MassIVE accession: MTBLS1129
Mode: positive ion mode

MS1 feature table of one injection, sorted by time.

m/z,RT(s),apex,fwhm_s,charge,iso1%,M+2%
650.961,172,6.2e3,2,3,89,-
333.795,172,6.1e3,2,-,-,-
479.736,172,6.0e3,2,-,-,-
645.637,172,5.5e3,3,3,119,-
383.594,172,5.4e3,2,-,-,-
394.451,172,5.1e3,3,-,-,-
501.604,172,4.6e3,2,-,-,-
487.561,172,4.5e3,2,-,-,-
408.430,172,4.4e3,2,-,-,-
393.809,173,2.5e4,2,-,-,-
804.364,173,1.7e4,2,2,87,-
322.353,173,1.6e4,2,-,-,-
360.186,173,1.5e4,2,3,66,-
322.556,173,1.4e4,2,-,-,-
549.231,173,1.4e4,2,3,91,-
412.175,173,1.1e4,2,2,54,-
473.002,173,1.1e4,2,2,74,-
473.258,173,1.1e4,3,2,30,-
398.941,173,9.9e3,2,-,-,-
412.426,173,9.5e3,2,-,-,-
633.326,173,9.3e3,3,3,74,-
539.775,173,9.0e3,2,2,51,-
823.332,173,8.1e3,2,2,93,-
580.829,173,7.2e3,2,-,-,-
815.849,173,5.9e3,2,2,65,-
630.669,173,5.7e3,2,-,-,-
403.695,173,4.9e3,2,-,-,-
408.183,173,4.3e3,2,2,74,-
322.756,173,6.8e3,3,-,-,-
531.790,173,5.7e3,2,-,-,-
431.714,173,5.5e3,3,-,-,-
437.235,173,5.5e3,3,-,-,-
581.338,173,4.9e3,2,-,-,-
562.626,173,2.9e4,2,3,83,-
724.379,173,7.4e3,2,1,47,-
582.303,173,7.3e3,3,3,108,-
577.551,173,5.6e3,2,-,-,-
436.980,173,5.2e3,2,2,71,-
575.276,173,5.1e3,2,3,85,-
513.599,174,7.9e3,2,3,79,-
